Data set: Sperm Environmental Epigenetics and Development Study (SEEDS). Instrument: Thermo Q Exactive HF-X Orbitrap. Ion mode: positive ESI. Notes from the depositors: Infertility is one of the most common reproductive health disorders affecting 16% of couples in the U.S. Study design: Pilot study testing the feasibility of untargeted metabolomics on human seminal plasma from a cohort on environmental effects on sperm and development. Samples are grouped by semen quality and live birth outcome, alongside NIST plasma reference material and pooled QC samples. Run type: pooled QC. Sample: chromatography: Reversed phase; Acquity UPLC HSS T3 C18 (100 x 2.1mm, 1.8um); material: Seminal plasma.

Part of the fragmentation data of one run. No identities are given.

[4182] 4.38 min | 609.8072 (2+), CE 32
strong (>30%): 609.8081
medium (5-30%): 101.0714 129.1023 477.2447 552.2903 576.3203 600.7954 601.2902 691.3353 819.4288

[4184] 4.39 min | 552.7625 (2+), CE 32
strong (>30%): 84.0444 84.0808 101.0713 110.0715 129.1020 130.0499 147.0768 234.1087
medium (5-30%): 240.1339 355.1578

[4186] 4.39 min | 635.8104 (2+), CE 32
strong (>30%): 635.8104
medium (5-30%): 571.2896 571.7897 620.8033 626.7982 627.2967
weak (<5%): 556.2858 562.2751 562.7753 627.7912

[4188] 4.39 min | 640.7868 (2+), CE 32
strong (>30%): 631.7836 640.7886
medium (5-30%): 129.1023 573.7795 574.2740 616.7731 622.7775 625.2787 625.7823 632.2816

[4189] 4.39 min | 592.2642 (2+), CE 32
strong (>30%): 592.2642
medium (5-30%): 84.0443 130.0503 141.0664 147.0768 159.0764 187.0729 355.1593 441.7156 499.2322

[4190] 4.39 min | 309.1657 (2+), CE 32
strong (>30%): 72.0809 403.2304
medium (5-30%): 55.0544 153.1030 187.1081 215.1015 274.1906 287.1358 518.2590 519.2522

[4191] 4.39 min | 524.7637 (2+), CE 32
strong (>30%): 524.7647
medium (5-30%): 110.0712 374.6725 509.7588 515.7596 516.2561
weak (<5%): 84.0810 129.1024 467.2318 510.2597

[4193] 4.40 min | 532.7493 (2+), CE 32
strong (>30%): 84.0810 110.0715 129.1024 523.7446 524.2474 532.7522
medium (5-30%): 442.2794 508.7439 514.7382 517.7399

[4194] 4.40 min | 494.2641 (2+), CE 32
strong (>30%): 129.1023 494.2646
medium (5-30%): 70.0652 84.0808 197.1028 332.1443 485.2574 658.3508
weak (<5%): 437.2444 659.3444

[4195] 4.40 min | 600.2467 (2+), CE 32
strong (>30%): 110.0714 600.2518
medium (5-30%): 129.1019 201.1240 301.1292 449.7004 507.2125 591.7390 593.9410 748.8507

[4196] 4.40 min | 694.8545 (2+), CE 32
strong (>30%): 110.0716 129.1022 589.9315 590.2629 667.8386 685.8481 884.3798 884.8784 885.3807
medium (5-30%): 201.1239

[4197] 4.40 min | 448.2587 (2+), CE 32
strong (>30%): 70.0653 84.0807 129.1024 391.7164 434.2610 434.7637 448.2586
medium (5-30%): 110.0715 112.0871 392.2180

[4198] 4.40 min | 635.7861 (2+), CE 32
strong (>30%): 571.2906 571.7878 620.8074 626.7986 627.2974
medium (5-30%): 556.2885 562.2830 562.7779 617.7808 627.8008

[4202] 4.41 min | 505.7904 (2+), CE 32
strong (>30%): 129.1023 505.7911
medium (5-30%): 84.0809 116.0707 442.2798
weak (<5%): 70.0652 240.1353 386.2245 448.2651 771.4446

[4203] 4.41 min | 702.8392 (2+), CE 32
strong (>30%): 110.0714 301.1294 902.9082
medium (5-30%): 136.0754 166.0605 273.1346 284.1027 853.3840 903.4059 903.9075

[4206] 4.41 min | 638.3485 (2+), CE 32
strong (>30%): 129.1023 638.3491
medium (5-30%): 105.0659 130.0499 147.0766 181.0609 186.1238 216.0979 234.1085 490.2644

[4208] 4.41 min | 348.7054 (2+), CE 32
strong (>30%): 86.0964 110.0714
medium (5-30%): 84.0807 156.0774 266.1600 284.1713 348.7052 468.2923 583.3215 584.3218

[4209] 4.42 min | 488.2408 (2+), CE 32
strong (>30%): 72.0808 84.0444 129.1023 130.0500 147.0765 234.1084
medium (5-30%): 84.0808 101.0710 226.1189 244.1294

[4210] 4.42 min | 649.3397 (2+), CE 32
strong (>30%): 649.3398
medium (5-30%): 105.0660 129.1021 216.0979 1082.5819
weak (<5%): 181.0605 611.3127 640.8308 724.4047 852.4898

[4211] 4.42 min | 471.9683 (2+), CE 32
strong (>30%): 70.0652 72.0809 84.0445 84.0809 86.0966 110.0714 129.1025 187.1444 471.9732
medium (5-30%): 467.7108

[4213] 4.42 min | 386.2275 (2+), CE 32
strong (>30%): 129.1023 386.2275
medium (5-30%): 60.0447 70.0652 84.0808 87.0555 116.0708 197.1037 329.2061 442.2780

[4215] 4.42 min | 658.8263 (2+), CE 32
strong (>30%): 658.8210
medium (5-30%): 129.1025 185.0921 197.1028 214.1292 434.1895 649.3143 649.8095 650.3065 883.4691

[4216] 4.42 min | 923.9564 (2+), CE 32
strong (>30%): 923.9512
medium (5-30%): 129.1025 183.1133 201.1233 767.3578 767.8521 915.4432 1533.6665
weak (<5%): 195.0860 914.9444

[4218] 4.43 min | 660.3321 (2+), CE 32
strong (>30%): 660.3309
medium (5-30%): 596.3017 651.8180
weak (<5%): 468.1696 543.7799 596.7997 637.8196 638.3191 651.3206 652.3201

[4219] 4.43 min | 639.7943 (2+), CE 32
strong (>30%): 105.0660 129.1023 216.0978
medium (5-30%): 130.0501 130.1057 147.0765 181.0610 186.1239 199.0708 234.1086

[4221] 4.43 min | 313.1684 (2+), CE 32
strong (>30%): 299.0617
medium (5-30%): 70.0652 91.0543 149.0234 180.0886 181.0906 186.1252 281.0523 283.0329 297.0475

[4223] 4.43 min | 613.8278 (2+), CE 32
strong (>30%): 613.8289
medium (5-30%): 129.1023 658.3502
weak (<5%): 110.0709 197.1009 235.0907 240.1325 332.1442 494.2663 506.7961

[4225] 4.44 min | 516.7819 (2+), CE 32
strong (>30%): 516.7817
weak (<5%): 84.0808 116.0707 129.1023 402.7082 468.2541 468.7544 507.7774 508.2652 1010.5801

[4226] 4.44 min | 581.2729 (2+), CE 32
strong (>30%): 84.0444 129.1021 130.0499 141.0660 147.0765 159.0767 187.0715 234.1082
medium (5-30%): 102.0549 704.3618

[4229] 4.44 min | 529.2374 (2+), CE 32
strong (>30%): 480.2491 480.7507
medium (5-30%): 408.7011 423.7067 465.2440 465.7437 471.2432 471.7421 529.2388
weak (<5%): 414.7034
